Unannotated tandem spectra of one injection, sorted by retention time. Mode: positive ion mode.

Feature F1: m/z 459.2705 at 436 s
```text
137.0098 ... 132
197.1307 ... 126
197.8629 ... 99
209.1458 ... 94
211.2215 ... 90
224.2037 ... 137
255.1012 ... 224
269.2442 ... 97
271.2768 ... 264
297.3384 ... 87
329.2514 ... 188
339.1338 ... 130
353.3648 ... 134
357.1417 ... 167
358.2516 ... 138
360.1756 ... 142
367.3721 ... 163
371.2263 ... 87
375.3058 ... 224
377.4437 ... 92
379.3986 ... 153
385.3870 ... 394
387.0056 ... 127
396.4529 ... 112
397.2641 ... 262
399.3677 ... 155
400.2969 ... 126
401.3265 ... 309
403.3231 ... 595
413.4982 ... 89
414.4746 ... 152
417.3948 ... 125
425.4470 ... 307
427.3981 ... 378
441.4051 ... 1000
442.3582 ... 385
```

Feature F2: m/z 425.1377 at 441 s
```text
119.0490 ... 767
140.1436 ... 41
210.1850 ... 137
227.2112 ... 95
267.1235 ... 51
289.1047 ... 443
305.0960 ... 87
378.2655 ... 248
379.2683 ... 1000
380.2715 ... 194
```

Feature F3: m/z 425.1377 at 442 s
```text
210.2338 ... 201
216.2123 ... 125
289.1677 ... 222
323.2562 ... 58
351.4223 ... 46
365.2262 ... 116
367.1295 ... 58
378.2935 ... 235
379.3200 ... 1000
380.2852 ... 315
407.2807 ... 163
408.3051 ... 151
416.8774 ... 41
```

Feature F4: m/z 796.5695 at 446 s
```text
398.4757 ... 103
399.3562 ... 163
403.3937 ... 86
404.3556 ... 201
409.2018 ... 965
410.2183 ... 1000
421.2783 ... 175
486.9288 ... 153
521.6337 ... 79
523.7284 ... 105
529.0939 ... 81
540.1788 ... 168
585.4639 ... 125
611.8115 ... 144
617.6963 ... 128
627.6372 ... 98
638.2339 ... 82
640.2159 ... 132
662.7144 ... 209
698.6196 ... 106
708.3186 ... 106
712.0419 ... 136
717.7088 ... 113
725.5361 ... 168
726.7117 ... 132
736.5526 ... 107
739.2236 ... 187
748.5004 ... 84
753.2124 ... 108
755.3472 ... 207
760.5052 ... 212
761.6524 ... 183
765.3900 ... 189
767.1184 ... 127
778.3652 ... 317
779.2758 ... 241
```

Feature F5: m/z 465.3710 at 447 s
```text
250.1099 ... 261
376.3551 ... 216
377.3236 ... 321
378.3345 ... 1000
389.4778 ... 117
391.2419 ... 52
402.4607 ... 274
407.1586 ... 111
408.4019 ... 60
412.2927 ... 84
419.1771 ... 70
420.3915 ... 209
421.8320 ... 65
429.3972 ... 90
433.2522 ... 69
447.2357 ... 440
448.3558 ... 175
457.1864 ... 50
```

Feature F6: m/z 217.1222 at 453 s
```text
97.0376 ... 44
120.8884 ... 71
123.1285 ... 88
130.0585 ... 83
135.1182 ... 126
147.1596 ... 142
149.1078 ... 177
151.1852 ... 77
155.1207 ... 253
158.0242 ... 72
159.1456 ... 66
161.0829 ... 98
173.1682 ... 512
175.1673 ... 229
176.1178 ... 91
189.2249 ... 617
199.1788 ... 1000
```

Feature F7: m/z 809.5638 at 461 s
```text
207.9440 ... 460
243.0817 ... 176
319.0331 ... 184
390.9224 ... 230
402.9911 ... 240
409.1287 ... 338
414.2576 ... 541
419.2755 ... 525
423.3696 ... 561
432.4617 ... 265
433.3988 ... 643
434.3354 ... 971
479.9705 ... 260
502.5481 ... 176
543.1011 ... 388
544.1227 ... 498
559.4261 ... 187
571.3558 ... 243
602.5673 ... 189
624.4678 ... 126
625.7213 ... 164
635.6058 ... 138
651.7497 ... 203
669.1622 ... 388
703.0308 ... 204
703.9725 ... 149
709.2836 ... 153
724.3624 ... 220
725.3604 ... 132
751.5381 ... 183
766.0854 ... 1000
778.6078 ... 144
784.1890 ... 176
788.2717 ... 203
791.4672 ... 220
792.2605 ... 248
```

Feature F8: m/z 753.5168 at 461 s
```text
376.2591 ... 672
377.2624 ... 1000
378.2650 ... 557
```

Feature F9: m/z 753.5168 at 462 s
```text
376.2847 ... 626
377.2679 ... 1000
378.2644 ... 566
```

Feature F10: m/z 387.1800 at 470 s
```text
105.0513 ... 1000
118.9678 ... 83
127.0113 ... 198
145.1215 ... 73
187.0659 ... 136
233.0548 ... 55
241.1684 ... 73
253.2556 ... 41
255.2186 ... 49
263.0811 ... 166
265.1440 ... 110
281.0945 ... 463
313.2246 ... 69
369.2678 ... 154
370.2645 ... 53
```

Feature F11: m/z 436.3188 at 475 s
```text
142.0635 ... 67
213.2045 ... 51
264.2093 ... 52
376.2601 ... 178
377.2625 ... 1000
378.2686 ... 102
436.3167 ... 287
```

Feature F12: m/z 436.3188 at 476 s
```text
376.3516 ... 140
377.3303 ... 1000
378.4048 ... 179
391.4146 ... 220
418.3194 ... 100
419.2943 ... 133
```

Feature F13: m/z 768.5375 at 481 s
```text
280.8301 ... 68
321.1743 ... 68
376.4046 ... 1000
393.4222 ... 843
420.2332 ... 43
465.3552 ... 72
485.3634 ... 62
585.4393 ... 45
597.0184 ... 159
598.9263 ... 60
611.8729 ... 134
632.5280 ... 69
665.2753 ... 228
678.6222 ... 61
694.1053 ... 51
705.5298 ... 66
733.3702 ... 43
750.0137 ... 123
751.6121 ... 726
764.7189 ... 113
```

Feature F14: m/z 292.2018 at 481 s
```text
209.1148 ... 1000
210.0779 ... 340
218.1681 ... 45
219.2195 ... 73
274.2099 ... 266
275.2514 ... 255
```

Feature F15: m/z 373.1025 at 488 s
```text
123.1032 ... 93
139.0753 ... 152
150.1772 ... 138
187.1086 ... 85
193.1029 ... 65
197.1317 ... 166
198.0642 ... 97
211.0994 ... 111
213.1351 ... 73
219.2296 ... 96
225.2639 ... 71
239.1607 ... 125
255.2920 ... 243
257.2663 ... 183
263.1903 ... 98
271.1144 ... 161
281.1856 ... 222
289.2038 ... 111
290.3316 ... 72
291.1119 ... 75
298.2095 ... 81
299.3393 ... 472
313.2646 ... 1000
315.3664 ... 497
316.2316 ... 83
317.2751 ... 243
327.3018 ... 251
328.2579 ... 231
329.1588 ... 280
341.3794 ... 224
343.1980 ... 152
355.3359 ... 997
356.3153 ... 302
358.4171 ... 79
364.9669 ... 319
365.7339 ... 116
```

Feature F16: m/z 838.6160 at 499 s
```text
341.1503 ... 86
369.3676 ... 181
382.4529 ... 62
399.3915 ... 102
417.2809 ... 127
455.3123 ... 122
471.2549 ... 66
524.3552 ... 88
565.0152 ... 90
570.5355 ... 84
582.1504 ... 59
599.2812 ... 143
602.2281 ... 69
603.4443 ... 224
612.6042 ... 69
653.7255 ... 1000
654.6553 ... 86
655.6570 ... 100
715.5728 ... 127
740.7498 ... 71
751.7509 ... 370
753.3268 ... 224
756.6996 ... 67
764.4861 ... 160
768.2317 ... 115
775.4815 ... 54
777.0763 ... 51
779.7943 ... 142
780.7802 ... 109
795.5626 ... 89
801.4470 ... 221
819.9980 ... 108
821.7081 ... 209
```

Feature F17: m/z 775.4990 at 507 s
```text
398.3107 ... 588
399.2795 ... 1000
400.2844 ... 551
```

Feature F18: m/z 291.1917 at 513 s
```text
109.1121 ... 72
123.1356 ... 68
127.1496 ... 59
129.0805 ... 42
135.0002 ... 41
149.0566 ... 316
163.1741 ... 88
175.1643 ... 109
187.1930 ... 110
189.0880 ... 103
191.1508 ... 40
193.2191 ... 42
203.1588 ... 41
205.1942 ... 69
207.1865 ... 102
209.1469 ... 513
217.2455 ... 153
219.0957 ... 60
227.2714 ... 54
231.1143 ... 607
235.1483 ... 182
245.1857 ... 414
247.1484 ... 92
249.0190 ... 43
255.2263 ... 124
259.2493 ... 92
263.2195 ... 215
273.1901 ... 1000
274.3086 ... 384
```

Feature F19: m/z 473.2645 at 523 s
```text
239.0393 ... 278
270.2338 ... 166
271.1943 ... 250
281.0677 ... 183
283.1306 ... 158
297.0983 ... 201
302.2110 ... 235
304.2709 ... 147
306.3010 ... 167
315.3186 ... 196
338.2397 ... 201
341.3290 ... 172
343.3495 ... 138
353.1985 ... 225
358.4033 ... 144
361.2449 ... 203
368.2690 ... 158
371.0511 ... 136
372.3273 ... 322
374.3852 ... 286
387.2465 ... 209
388.9882 ... 352
391.2016 ... 184
413.2553 ... 522
414.3256 ... 280
415.2747 ... 696
416.1899 ... 407
417.2165 ... 489
426.7532 ... 202
428.3076 ... 650
429.1737 ... 216
436.8737 ... 262
441.3595 ... 678
454.7674 ... 199
455.3754 ... 907
456.3068 ... 1000
```

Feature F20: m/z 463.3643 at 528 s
```text
361.2481 ... 66
376.2884 ... 1000
390.3429 ... 48
405.1501 ... 53
418.3141 ... 102
445.2986 ... 108
446.2386 ... 174
```

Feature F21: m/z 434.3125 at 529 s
```text
204.1537 ... 46
225.2023 ... 122
321.1346 ... 58
323.0457 ... 120
325.0163 ... 40
333.3589 ... 56
334.8859 ... 265
351.8834 ... 47
376.3275 ... 448
388.3633 ... 77
389.3784 ... 82
391.0206 ... 61
392.2817 ... 76
416.3531 ... 1000
417.2978 ... 249
```

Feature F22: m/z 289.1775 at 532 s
```text
88.0225 ... 66
106.0209 ... 415
107.0701 ... 132
125.1665 ... 42
149.0615 ... 139
151.0847 ... 88
167.1091 ... 50
177.1015 ... 81
189.2032 ... 46
191.1591 ... 40
204.9686 ... 66
213.2081 ... 42
227.2281 ... 150
228.2407 ... 92
229.1577 ... 90
231.2389 ... 41
232.2524 ... 45
233.2256 ... 81
243.2571 ... 157
247.1718 ... 89
254.2213 ... 50
256.1654 ... 42
261.1108 ... 108
271.1945 ... 1000
272.2723 ... 113
```

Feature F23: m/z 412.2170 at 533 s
```text
88.1057 ... 110
200.0571 ... 57
218.0614 ... 83
221.2247 ... 49
227.2487 ... 54
255.2132 ... 50
279.3078 ... 67
311.2742 ... 110
314.1786 ... 57
317.3215 ... 55
323.1500 ... 95
327.1703 ... 572
328.1815 ... 123
329.2748 ... 222
330.1889 ... 119
337.3522 ... 102
338.2424 ... 263
349.3481 ... 169
351.4209 ... 155
352.3780 ... 282
353.3347 ... 146
354.8889 ... 79
366.4516 ... 65
367.3808 ... 234
368.0617 ... 106
370.2563 ... 207
380.3385 ... 62
386.1636 ... 66
393.2738 ... 427
394.3058 ... 1000
395.3481 ... 908
403.4355 ... 104
```

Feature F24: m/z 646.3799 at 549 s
```text
201.0798 ... 43
401.2743 ... 146
529.2771 ... 175
583.4485 ... 41
601.3342 ... 1000
```

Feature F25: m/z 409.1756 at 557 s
```text
123.0620 ... 79
139.0276 ... 44
156.1417 ... 65
179.1312 ... 42
181.1750 ... 51
221.2613 ... 70
255.2346 ... 58
279.2968 ... 85
281.3284 ... 69
287.2627 ... 54
289.2233 ... 99
290.3095 ... 45
295.2597 ... 79
299.2997 ... 76
302.8040 ... 86
305.3802 ... 77
306.3556 ... 78
308.2854 ... 89
309.2832 ... 47
326.3210 ... 144
327.3211 ... 298
328.0650 ... 52
331.2012 ... 60
336.2536 ... 319
350.2368 ... 41
351.3749 ... 159
363.4134 ... 161
367.1705 ... 63
374.3627 ... 89
377.3099 ... 131
390.4353 ... 278
391.3898 ... 1000
392.4232 ... 878
393.3219 ... 53
394.4411 ... 81
```

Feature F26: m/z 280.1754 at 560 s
```text
89.0851 ... 152
105.0930 ... 49
123.1326 ... 59
134.9988 ... 113
145.0061 ... 230
146.0667 ... 231
149.1637 ... 68
151.0731 ... 57
151.9923 ... 44
161.1211 ... 125
181.2183 ... 47
195.1953 ... 70
205.1287 ... 135
207.1200 ... 99
208.0782 ... 95
221.1493 ... 121
223.1146 ... 185
235.2254 ... 122
237.1393 ... 51
239.2268 ... 115
245.2464 ... 218
249.1062 ... 127
263.1823 ... 1000
264.1223 ... 282
```

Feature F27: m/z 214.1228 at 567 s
```text
82.9892 ... 53
85.9469 ... 106
88.0716 ... 100
89.1042 ... 47
96.9646 ... 156
100.0483 ... 102
112.0057 ... 187
114.1384 ... 144
116.0037 ... 137
127.1654 ... 82
129.9770 ... 70
142.0298 ... 66
143.1283 ... 59
150.1650 ... 72
158.1670 ... 350
168.2031 ... 307
169.1522 ... 272
173.0051 ... 117
179.2100 ... 116
182.2165 ... 50
184.1876 ... 44
187.1728 ... 47
196.2274 ... 1000
197.2233 ... 253
```

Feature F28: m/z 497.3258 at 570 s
```text
227.1673 ... 43
251.2845 ... 46
297.2780 ... 67
298.3171 ... 57
299.0444 ... 50
311.3393 ... 70
343.2637 ... 41
348.2512 ... 73
397.1142 ... 50
410.3514 ... 476
419.3206 ... 47
423.4294 ... 53
434.5037 ... 41
437.3069 ... 75
438.3452 ... 107
439.2251 ... 286
441.2390 ... 212
442.3367 ... 44
452.3513 ... 64
453.4068 ... 95
461.3701 ... 43
479.4936 ... 344
480.4380 ... 1000
```

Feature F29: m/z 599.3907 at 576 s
```text
184.1740 ... 590
202.1109 ... 75
216.1115 ... 546
298.2213 ... 1000
302.2939 ... 234
350.9753 ... 45
382.9749 ... 48
385.3766 ... 363
410.3526 ... 51
459.4029 ... 89
467.3560 ... 314
499.4041 ... 732
500.3822 ... 63
514.1174 ... 56
518.1451 ... 52
523.3629 ... 43
555.2234 ... 54
581.3304 ... 83
582.3502 ... 143
585.7379 ... 90
590.7480 ... 66
```

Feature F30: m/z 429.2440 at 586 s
```text
209.0940 ... 44
239.2415 ... 46
271.2790 ... 41
318.9516 ... 286
341.0676 ... 277
369.2155 ... 76
370.9100 ... 52
373.1558 ... 92
411.4168 ... 192
412.3144 ... 1000
```

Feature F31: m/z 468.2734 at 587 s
```text
243.0612 ... 81
279.2751 ... 214
288.2521 ... 99
307.3269 ... 77
309.1272 ... 168
316.3156 ... 76
323.3811 ... 87
334.3575 ... 79
340.3021 ... 178
365.7054 ... 152
368.2769 ... 89
372.0102 ... 153
379.2226 ... 93
380.8951 ... 174
383.1297 ... 230
384.1411 ... 159
387.0857 ... 185
392.2852 ... 100
394.3367 ... 142
405.3178 ... 109
407.7595 ... 111
408.4414 ... 100
409.3524 ... 440
410.4215 ... 894
411.1447 ... 341
423.2635 ... 590
424.1088 ... 289
427.0023 ... 77
432.3997 ... 79
433.3659 ... 147
436.4486 ... 176
437.4382 ... 78
449.4783 ... 98
450.4853 ... 356
451.3264 ... 1000
459.4210 ... 120
```

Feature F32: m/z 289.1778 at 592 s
```text
88.1259 ... 114
89.0520 ... 53
106.1325 ... 550
107.0942 ... 224
139.1430 ... 41
149.0585 ... 259
150.0501 ... 50
163.1792 ... 55
165.1707 ... 50
167.0235 ... 83
171.1443 ... 124
189.1158 ... 44
201.1560 ... 74
203.1847 ... 83
204.7824 ... 167
215.2272 ... 125
217.1888 ... 80
227.0269 ... 395
228.1163 ... 206
229.1974 ... 165
231.2267 ... 121
233.1264 ... 255
243.2205 ... 170
253.3138 ... 88
257.2051 ... 45
261.2823 ... 212
271.2585 ... 1000
272.3341 ... 139
```

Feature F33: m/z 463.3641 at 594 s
```text
207.2222 ... 59
209.0142 ... 49
217.2151 ... 40
242.0999 ... 58
266.8861 ... 45
277.1170 ... 62
287.2423 ... 68
301.2408 ... 48
306.9955 ... 44
323.1904 ... 64
338.0393 ... 56
339.1666 ... 50
347.2931 ... 52
353.1780 ... 54
361.3787 ... 58
376.4001 ... 797
377.2964 ... 46
378.0616 ... 51
379.1359 ... 89
381.0579 ... 50
387.2528 ... 82
401.3958 ... 73
403.3473 ... 121
404.3565 ... 54
405.3580 ... 80
407.1900 ... 1000
408.2621 ... 65
417.3676 ... 131
419.2732 ... 47
428.3288 ... 77
438.0926 ... 45
445.2807 ... 351
446.2549 ... 635
```

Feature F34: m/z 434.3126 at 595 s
```text
125.0817 ... 71
135.1421 ... 72
181.1024 ... 65
222.0369 ... 66
225.2705 ... 62
279.2029 ... 119
291.2415 ... 88
297.1842 ... 63
319.3783 ... 67
320.7470 ... 147
321.3582 ... 61
322.9926 ... 480
324.0082 ... 201
325.0403 ... 163
332.3420 ... 65
335.3791 ... 76
347.0717 ... 77
351.2691 ... 79
355.3010 ... 173
361.3279 ... 183
362.2710 ... 75
371.3295 ... 230
374.3089 ... 122
375.3559 ... 73
376.3678 ... 346
387.3221 ... 85
388.2607 ... 197
389.3163 ... 1000
392.3651 ... 213
399.3954 ... 78
403.3565 ... 125
416.4367 ... 511
417.3235 ... 632
425.3049 ... 164
425.9453 ... 172
429.1184 ... 70
```

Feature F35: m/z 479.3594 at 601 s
```text
102.1273 ... 56
161.0363 ... 69
163.0519 ... 179
179.0468 ... 186
193.0623 ... 366
308.1979 ... 61
367.0718 ... 62
374.2421 ... 47
392.2544 ... 253
402.2387 ... 164
423.1330 ... 1000
447.1691 ... 85
```

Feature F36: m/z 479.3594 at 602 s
```text
392.2338 ... 1000
423.1609 ... 916
424.2111 ... 144
434.2284 ... 75
447.2792 ... 140
461.4090 ... 41
```

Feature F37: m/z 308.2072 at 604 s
```text
102.0912 ... 60
207.1127 ... 1000
224.1392 ... 598
290.1904 ... 46
```

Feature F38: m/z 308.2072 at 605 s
```text
207.0526 ... 1000
224.1307 ... 418
225.1665 ... 74
252.2456 ... 83
290.1887 ... 293
291.2361 ... 280
```

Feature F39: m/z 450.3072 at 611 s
```text
377.4130 ... 104
390.2780 ... 72
392.2864 ... 1000
393.2983 ... 63
404.3635 ... 61
405.4643 ... 320
432.4601 ... 269
433.3785 ... 79
434.2432 ... 42
```

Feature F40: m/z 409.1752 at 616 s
```text
140.0647 ... 141
223.1139 ... 41
249.2010 ... 44
293.3534 ... 110
309.3729 ... 43
327.2639 ... 86
349.3252 ... 156
351.2211 ... 50
356.3720 ... 90
363.3475 ... 81
364.3575 ... 159
374.3442 ... 99
377.3518 ... 64
390.4433 ... 68
391.3548 ... 1000
392.4011 ... 318
```

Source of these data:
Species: Homo sapiens
MS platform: LTQ Orbitrap Velos
Preparation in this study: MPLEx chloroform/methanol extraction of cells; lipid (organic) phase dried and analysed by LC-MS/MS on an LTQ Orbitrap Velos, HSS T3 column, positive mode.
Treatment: mock infection (no virus)
Time: 36 h
Method: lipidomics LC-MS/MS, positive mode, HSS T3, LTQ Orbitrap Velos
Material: primary lung fibroblasts
Dataset: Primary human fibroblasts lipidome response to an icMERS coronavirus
